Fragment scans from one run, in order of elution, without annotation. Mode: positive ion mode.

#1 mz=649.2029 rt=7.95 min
337.1035 100
649.2017 51
527.1636 21
149.0586 18
338.1043 13
647.4114 11
365.1284 9
355.2827 7
528.1695 5

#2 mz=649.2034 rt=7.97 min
649.2028 100
337.1035 94
149.0591 25
338.1085 16
527.1653 10
365.1387 9
647.4120 8
355.2870 4

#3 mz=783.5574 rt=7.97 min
355.2801 100
451.2654 31
356.2826 23
184.0735 12
452.2655 7

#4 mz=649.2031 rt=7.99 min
649.2043 100
337.1031 39
149.0597 25
338.1064 8
527.1676 6
105.0323 4
365.1361 4
150.0615 3
647.4252 3
355.2812 2
528.1702 2
147.0430 2

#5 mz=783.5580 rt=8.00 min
355.2816 100
451.2661 30
184.0720 24
356.2843 19
452.2684 10
357.2860 4
497.2686 4

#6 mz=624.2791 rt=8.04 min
163.0751 100
337.1031 73
105.0334 17
338.1073 15
311.2539 13
325.1977 12
164.0752 11

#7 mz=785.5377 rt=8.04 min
497.2700 100
184.0724 48
498.2762 28
355.2808 11
445.2281 6
311.2539 5
356.2854 5
499.2789 4

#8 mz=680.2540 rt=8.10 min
365.1336 100
337.1030 48
366.1360 28
677.4730 15
678.4799 9
338.1097 9
631.3840 5
615.4125 4

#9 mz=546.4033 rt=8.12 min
546.4029 100
337.1034 52
233.0826 5
338.1036 5
333.2910 3
149.0614 3
242.0763 3
487.3205 3
113.1289 3
198.1147 3
186.9221 3
149.0778 3
165.0682 3
292.2332 3
343.1595 3
516.3468 2
507.2587 2
519.3406 2

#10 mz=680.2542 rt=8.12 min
365.1341 100
337.1027 39
366.1366 22
677.4797 15
338.1051 12
678.4789 9

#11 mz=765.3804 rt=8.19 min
451.2648 100
452.2683 27
337.1028 20
453.2696 6

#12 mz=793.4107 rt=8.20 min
451.2638 100
365.1347 56
452.2704 23
479.2562 10
366.1404 10
369.2995 7
453.2669 4

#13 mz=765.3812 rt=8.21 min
451.2649 100
337.1028 34
452.2682 24
453.2699 5
338.1042 4

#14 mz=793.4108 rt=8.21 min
451.2648 100
365.1343 80
452.2688 21
366.1348 13
369.2942 10
337.1009 6
133.0840 5
211.1434 5
635.3736 4
791.4888 4
791.5529 4
180.0702 4

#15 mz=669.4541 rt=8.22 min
365.1374 100
325.1998 38
133.0853 18
663.9141 14
366.1432 13
661.4500 12
177.1157 10
667.4398 8
163.0730 8
661.9530 8
655.5062 8
185.1884 8
663.4274 8
660.9413 8
669.4469 7
565.2633 6
326.2041 6
609.3107 6

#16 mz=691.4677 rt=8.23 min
451.2624 100
510.4130 47
685.4319 44
133.0827 37
682.9547 32
550.5186 27
365.1386 25
184.0701 25
452.2732 24
163.0744 24
685.9299 23
511.4149 23
261.1084 19
239.0625 17
689.4770 17
688.4556 16
530.4366 15
653.3333 15

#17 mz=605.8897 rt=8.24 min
365.1334 100
603.4350 43
89.0599 28
133.0836 25
261.1064 23
337.1068 18
177.1111 17
175.1320 16
597.3824 15
366.1405 13
117.0878 13
411.3511 12
262.1135 12
603.3241 10
382.1443 10
292.2340 10
131.0728 10
543.2153 10

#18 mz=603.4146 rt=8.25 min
365.1345 100
133.0837 23
177.1109 16
261.1095 16
186.1205 13
503.2866 13
597.3671 12
601.3884 12
345.1270 11
455.1632 10
213.0528 10
233.0759 9
366.1652 8
521.2382 8
263.1667 8
331.2189 8
601.2249 8
423.3586 8

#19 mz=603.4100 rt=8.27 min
365.1320 100
603.4148 48
133.0828 23
177.1151 21
175.1352 20
337.0991 20
601.4149 20
141.1641 17
261.1062 16
601.2246 16
543.2137 14
338.1044 11
598.3788 11
151.0942 10
597.3676 10
229.2173 9
381.1128 9
521.2236 9

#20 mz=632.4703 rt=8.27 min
630.3832 100
533.3619 44
333.2757 42
177.1093 40
632.4749 34
630.8848 25
121.0677 24
133.0876 24
321.2039 23
447.2595 22
455.1715 22
217.0323 22
287.1526 20
543.2154 20
323.0861 20
613.3992 20
293.1747 19
629.2517 19

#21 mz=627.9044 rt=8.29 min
325.1963 100
411.3654 58
337.1079 51
221.1374 40
395.3645 37
133.0854 36
393.3461 35
412.3676 33
608.3992 27
611.4626 23
89.0613 22
429.3719 21
415.2580 21
197.2241 21
265.1619 20
177.1112 20
229.2174 19
619.3857 19

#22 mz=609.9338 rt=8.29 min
608.3692 100
175.1316 50
117.0906 42
411.3636 34
291.2172 29
365.1361 23
233.1712 19
157.1180 18
151.0963 16
607.3122 16
338.0942 15
389.2510 14
395.3666 14
533.3560 13
177.1137 12
108.0874 10
412.3659 10
357.1993 10

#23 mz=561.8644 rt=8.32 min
559.3773 100
261.1064 63
325.1953 63
141.1615 26
543.2194 21
125.0010 19
472.2837 18
85.0999 17
389.1524 16
239.0599 15
177.1105 14
483.7721 14
338.1038 13
499.1904 13
227.1241 12
365.1474 12
187.0367 11
433.1887 11

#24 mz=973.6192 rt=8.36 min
973.6109 100
952.6370 14
499.3655 14
364.4428 8
179.1252 8
605.0900 7
971.4728 7
513.3361 7
599.2920 7
870.0295 7
553.8541 7
175.0999 6
660.9158 6
165.0914 6
549.3646 6
960.1733 6
449.4878 6
349.1301 6

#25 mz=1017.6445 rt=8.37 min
1017.6415 100
996.6722 25
1013.4835 13
183.1164 12
1015.5182 12
998.6445 12
497.2212 12
1014.7037 12
411.3542 11
1015.1230 11
1014.4780 10
689.3018 9
111.0799 9
425.3257 9
596.2794 8
131.0690 8
199.0990 8
471.9262 8

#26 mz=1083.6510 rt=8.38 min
1083.6580 100
491.3259 11
1079.7120 9
1012.6739 9
667.3145 9
553.4344 8
547.2386 8
537.3139 7
1079.6125 7
904.4011 7
580.7963 7
606.2796 6
397.2535 6
491.3614 6
511.3226 6
631.4185 6
355.2826 6
305.2510 6

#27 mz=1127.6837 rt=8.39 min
1127.6807 100
743.0652 10
935.1034 10
960.4281 10
437.2966 9
737.7606 9
710.8414 9
1125.6761 8
836.1402 8
642.3595 8
704.8530 8
802.0687 8
506.7414 8
603.9548 8
865.6418 8
549.3618 7
599.2935 7
303.2250 7

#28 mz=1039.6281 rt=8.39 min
1039.6271 100
177.1120 17
495.2636 15
499.3583 9
498.0609 9
411.3846 9
633.0723 9
571.3019 9
90.0553 8
789.6926 8
635.3165 8
221.1296 8
591.2908 8
383.2368 7
411.3538 7
659.3125 7
448.9978 7
634.3078 7

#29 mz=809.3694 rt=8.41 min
495.2542 100
496.2557 32
337.1037 25
184.0728 10
497.2639 6
393.1901 5
385.2218 4
807.4631 4

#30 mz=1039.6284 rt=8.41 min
1039.6328 100
547.3390 8
177.1123 7
223.1468 7
619.3004 7
217.1996 7
846.4320 7
527.2386 7
638.8398 6
158.1041 6
125.0935 6
449.3188 6
1036.6501 6
615.4197 6
979.2651 6
247.2041 6
592.4260 6
519.5249 6

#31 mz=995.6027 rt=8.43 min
995.6015 100
239.1383 9
635.2933 8
294.2246 8
650.6733 7
164.9226 7
477.2385 7
520.4204 7
584.6935 7
771.9228 7
771.0204 6
582.6904 6
345.7143 6
412.2511 6
415.3682 6
693.4020 6
654.3325 6
715.3076 6

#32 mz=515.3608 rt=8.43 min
515.3655 100
513.3618 35
133.0831 24
397.2662 22
367.1224 21
345.1241 16
499.1931 16
138.0880 14
389.1571 14
237.0036 14
272.1201 13
497.3531 12
233.0726 12
149.0596 11
89.0615 11
195.0904 11
152.0679 11
417.2966 10

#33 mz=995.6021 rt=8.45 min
995.6011 100
151.1116 7
991.6949 6
407.2419 6
407.1932 5
650.5143 5
711.5762 5
277.2285 5
578.4689 5
195.1263 5
994.0876 4
274.1676 4
85.1012 4
732.0835 4
273.2374 4
279.2268 4
477.2325 4
492.5671 4

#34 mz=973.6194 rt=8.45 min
973.6187 100
952.6423 9
953.6273 9
415.2398 6
529.3202 6
562.2851 5
499.3741 5
615.4170 5
273.2408 5
83.0880 5
664.2977 5
787.0227 5
971.6418 4
141.1581 4
970.5448 4
355.2209 4
497.2792 4
762.0815 4

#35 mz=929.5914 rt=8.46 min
929.5933 100
337.0978 12
927.4615 10
909.6165 6
615.4188 6
489.3457 5
445.3721 4
133.0838 4
338.1012 4
654.3047 4
409.1905 4
167.1040 4
173.1012 4
193.1245 4
456.1809 4
423.6779 3
616.2958 3
117.0489 3

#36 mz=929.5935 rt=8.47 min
929.5957 100
927.4568 15
337.1074 13
909.6160 13
908.6228 9
631.4131 7
927.5804 6
577.3920 6
365.1350 5
723.0475 5
366.4072 5
291.2017 5
299.1145 4
457.3679 4
863.5043 4
702.4578 4
927.6537 4
232.1216 4

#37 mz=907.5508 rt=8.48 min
907.5484 100
133.0924 11
299.2899 9
131.0737 8
905.5840 8
905.6482 8
567.3110 7
904.5416 7
485.0318 7
163.0774 7
191.1128 7
155.1079 7
155.0903 6
487.3294 6
449.4716 6
429.9022 6
609.3178 6
544.2423 6

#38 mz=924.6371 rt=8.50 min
922.0100 100
923.0091 27
907.6083 24
908.6103 9
909.6172 5

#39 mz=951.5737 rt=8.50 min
951.5754 100
947.7107 4
529.3647 4
716.3600 4
783.1571 4
227.1277 3
268.9403 3
145.0614 3
89.0577 3
185.0799 3
409.7721 3
214.1196 3
762.6944 3
858.3533 3
371.1033 3
579.3061 3
165.0244 3
495.2430 3

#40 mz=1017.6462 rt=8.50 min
1017.6439 100
997.6772 20
996.6719 13
1013.4931 9
1014.5141 9
786.8600 5
548.3088 5
221.1371 5
1013.6049 4
995.6641 4
333.2602 4
355.7064 4
415.2449 4
1015.7799 4
316.1324 4
273.2417 4
523.5180 4
177.1119 4

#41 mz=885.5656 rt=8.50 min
885.5656 100
227.1237 6
883.5297 5
865.5982 4
864.5905 4
223.1524 4
537.3480 4
269.1641 4
454.9934 3
416.2492 3
551.2869 3
533.3601 3
315.9383 3
882.6454 3
183.1012 3
293.2217 3
531.8299 3
308.1841 3

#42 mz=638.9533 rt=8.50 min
325.1973 100
337.1055 95
233.1741 22
117.0918 21
175.1378 19
338.1063 18
133.0856 14
291.2114 13
637.3831 12
389.2447 10
637.3140 9
395.3655 9
157.1254 8
177.1186 8
635.4041 7
563.3860 6
371.2377 6
147.1132 6

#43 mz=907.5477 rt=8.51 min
907.5433 100
567.3089 7
601.3261 5
903.5114 5
565.3379 5
412.3654 5
905.6313 5
503.2874 4
365.1490 4
121.0631 4
591.3165 4
904.5345 4
531.7191 4
177.1067 4
290.1860 4
597.2762 4
283.1562 4
563.3303 4

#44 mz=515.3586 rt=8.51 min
515.3611 100
133.0819 12
311.2539 10
343.2157 10
513.3489 10
243.1784 9
433.1691 9
513.2435 8
512.3500 8
301.0995 8
195.0290 7
455.1709 7
231.0670 7
135.0768 7
159.0916 7
477.1994 6
320.1783 6
457.1995 6

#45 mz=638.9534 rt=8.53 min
325.1957 100
337.1011 98
233.1717 54
175.1329 38
637.2947 20
637.3210 19
117.0903 18
407.2948 16
389.2502 15
637.3873 13
338.1134 12
505.3325 12
331.2122 11
115.0768 11
621.4170 11
204.1546 10
500.3741 9
465.3394 8

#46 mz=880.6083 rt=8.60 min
863.5817 100
864.5902 41
601.3079 21
415.2379 14
229.2121 13
865.5769 12
459.2686 10
117.0900 10
482.2661 8
273.2376 8
337.0944 8
209.1172 8
565.3516 7
185.1884 7
257.0770 7
221.1393 7
293.2141 6
313.1903 6

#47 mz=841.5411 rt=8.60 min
841.5406 100
601.3090 98
602.3080 32
261.1328 23
179.0667 6
839.5585 6
445.3247 6
820.5600 6
603.3296 5
262.1411 5
133.0879 5
150.0473 4
473.3273 4
307.1730 4
658.5732 4
273.1828 4
260.1240 4
367.1082 4

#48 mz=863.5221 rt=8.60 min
863.5240 100
601.3072 14
861.4822 7
227.1292 7
677.3482 6
133.0831 5
602.3040 5
601.3629 5
401.9596 5
172.1208 5
313.1848 5
505.2859 5
797.5449 4
461.2342 4
482.2416 4
861.5559 4
824.1958 4
459.1862 4

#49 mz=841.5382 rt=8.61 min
841.5387 100
601.3098 57
602.3102 17
261.1295 10
489.3391 5
839.5555 5
837.5078 4
367.1091 4
177.1118 4
273.1432 4
262.1317 3
280.1364 3
820.5660 3
260.2107 3
284.8578 3
279.2365 3
149.0580 3
133.1001 3

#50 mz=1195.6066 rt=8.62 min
617.2878 100
618.2961 30
601.3080 23
602.3060 10
619.2823 7
619.3145 7
579.3391 6
617.4377 4

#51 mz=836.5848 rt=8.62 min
819.5561 100
601.3068 88
820.5661 42
602.3288 23
415.2413 19
261.1285 16
485.2838 15
184.0723 14
273.2419 13
141.1662 13
603.3151 12
185.1891 11
229.2133 11
365.1339 11
497.2540 11
133.0853 11
257.0753 10
221.1425 10

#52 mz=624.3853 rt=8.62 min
262.9938 100
411.3610 32
449.1945 31
235.0037 30
180.9911 28
337.1028 27
621.4137 26
133.0851 21
319.0575 19
237.0505 18
375.1173 17
124.9967 14
107.0874 14
293.2226 13
365.1310 13
263.9969 13
198.9954 13
325.2031 13

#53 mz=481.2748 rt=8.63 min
481.2726 100
479.2581 18
425.2138 17
423.1922 12
135.1197 11
479.3629 11
121.1021 11
201.0253 9
397.3417 9
317.2009 9
187.1544 9
199.0240 9
145.0939 8
305.2941 8
368.1361 8
153.0883 8
190.1282 8
246.0602 7

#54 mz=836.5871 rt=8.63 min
819.5555 100
601.3114 38
820.5678 33
141.1641 14
185.1919 13
229.2161 12
133.0870 11
230.2161 11
679.4208 10
547.3392 10
679.3892 10
99.1153 9
275.0905 9
819.6879 9
221.1360 9
602.3056 9
261.1283 9
821.5456 9

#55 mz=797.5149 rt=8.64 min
797.5129 100
481.2778 67
337.1059 29
482.2809 21
184.0710 15
483.3775 11
401.2815 10
480.2649 10
338.1026 8
601.3120 8
367.1107 8
223.1326 6
483.2820 6
445.3136 6
777.5398 6
795.5035 6
479.2594 6
339.1025 5

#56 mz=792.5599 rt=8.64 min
337.1043 100
481.2751 82
479.2628 54
775.5351 47
184.0713 30
605.5417 18
776.5307 17
338.1066 17
449.2108 14
415.2402 14
789.5157 14
141.1658 14
601.3095 13
85.1000 12
273.2397 12
563.3754 12
591.3494 12
482.2845 11

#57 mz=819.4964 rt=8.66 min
819.4905 100
365.1382 11
481.2679 8
479.2682 5
133.1009 5
464.2344 4
177.1086 3
762.5286 3
89.0622 3
164.9199 3
231.0546 3
184.0734 3
221.1364 3
515.2651 3
345.2028 3
377.2507 3
301.1034 3
502.2964 3

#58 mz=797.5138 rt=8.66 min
797.5142 100
481.2738 20
482.2810 14
337.1036 11
483.3755 10
367.1090 10
484.3883 9
445.3122 9
776.5328 7
795.4982 6
480.2547 6
149.0595 6
602.3136 4
777.5301 4
794.5382 4
479.2576 4
338.1007 4
489.3466 4

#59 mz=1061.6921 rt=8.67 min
601.3124 100
602.3142 29
603.3105 13
1061.6831 10

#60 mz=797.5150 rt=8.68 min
797.5154 100
481.2684 16
445.3208 8
337.1012 7
483.3739 7
367.1012 7
184.0711 6
482.2768 5
601.3085 4
189.1285 4
445.2898 4
483.2791 3
395.3630 3
795.3339 3
489.3436 3
239.1452 3
795.4447 3
425.4037 3

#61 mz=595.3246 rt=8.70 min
262.9940 100
180.9895 64
235.0001 27
319.0558 15
162.9779 14
237.0495 11
198.9989 11
263.9966 10
244.9818 9
152.9932 9
393.1271 8
219.0030 8
99.0081 8
311.1289 6
593.3840 5
337.0671 5
409.1245 5
375.1206 5

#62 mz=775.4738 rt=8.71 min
775.4706 100
184.0745 24
773.4672 8
365.1331 7
275.1981 5
337.1048 5
773.6031 5
230.2206 5
771.4913 5
375.1646 5
462.3301 5
283.0146 5
537.3079 4
153.0897 4
272.1925 4
479.2552 4
429.3733 4
117.0888 4

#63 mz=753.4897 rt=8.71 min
753.4893 100
184.0715 33
337.1053 16
401.2874 8
323.0885 8
436.2087 7
291.2153 7
441.2435 6
751.5294 6
751.3700 6
261.2318 6
331.2048 5
435.2116 5
221.0653 5
445.3429 5
149.1524 5
751.4437 5
273.1571 4

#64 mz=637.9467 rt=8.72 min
337.1034 100
325.1994 82
338.1036 26
115.0763 22
387.2391 16
595.3240 14
185.1130 12
89.0577 10
133.0796 10
231.1574 10
173.1165 9
507.1845 9
151.0989 9
165.0974 9
216.1390 8
281.0776 8
505.2540 8
443.3503 8

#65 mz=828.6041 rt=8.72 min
309.2776 100
310.2808 20
828.5974 14
177.1158 8
184.0725 6
133.0849 5
311.2851 4

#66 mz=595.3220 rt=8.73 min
180.9893 100
262.9953 63
152.9957 33
198.9956 27
237.0509 25
319.0586 22
234.9972 21
244.9832 20
162.9767 18
99.0060 17
337.1044 11
593.3560 10
399.3690 10
336.0533 9
263.9956 9
335.0503 9
413.3694 9
155.0851 9

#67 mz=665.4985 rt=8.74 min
365.1300 100
175.1311 53
325.1972 50
233.1731 41
663.4413 21
115.0765 18
407.2986 18
349.2544 17
207.1386 17
291.2158 17
425.3007 16
163.0795 16
366.1431 15
251.1298 14
234.1716 13
117.0917 13
219.1287 13
505.3301 12

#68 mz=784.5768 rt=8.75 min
309.2777 100
184.0718 74
310.2802 20
784.5721 12
133.0859 7
353.3012 5
185.0747 5
177.1104 5
767.5477 4

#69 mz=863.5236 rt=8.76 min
551.3173 100
863.5208 43
552.3227 28

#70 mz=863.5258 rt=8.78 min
551.3167 100
863.5222 31
552.3191 20

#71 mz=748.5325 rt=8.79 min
745.5049 100
746.5133 63
184.0722 26
731.5002 26
185.0755 7
591.3510 7
459.2697 6
217.1003 5
748.5220 5
435.2113 5
164.0089 5
731.4445 5
604.5297 5
551.3128 4

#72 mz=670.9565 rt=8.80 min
670.9544 100
117.0900 38
244.1655 31
447.2911 31
313.2031 27
325.2032 26
175.1303 25
366.1334 19
291.2191 19
503.3191 17
411.3576 17
389.2576 17
505.3363 16
622.4169 16
669.3846 16
186.1232 15
365.1371 15
551.3187 15

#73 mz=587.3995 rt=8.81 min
181.0633 100
225.0031 89
121.1026 71
375.2343 68
393.3512 67
281.0623 67
189.0402 65
257.1213 65
479.3516 61
283.1548 59
412.3638 59
483.3330 54
258.0760 52
143.0110 51
406.1610 51
439.0989 50
177.1223 50
243.0969 50

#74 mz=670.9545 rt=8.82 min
670.9532 100
117.0895 36
621.4214 30
157.1005 30
175.1330 28
447.2853 27
331.2120 23
215.1443 21
244.1637 21
365.1367 20
505.3288 20
186.1225 20
233.1721 20
291.2218 17
325.2022 15
233.1420 14
313.1957 13
389.2430 13

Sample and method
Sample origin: Homo sapiens
Instrument: maXis
Study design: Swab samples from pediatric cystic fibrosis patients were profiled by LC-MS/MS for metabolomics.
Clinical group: pediatric cystic fibrosis
Method: maXis LC-MS/MS
Project: Pediatric CF samples
Accession: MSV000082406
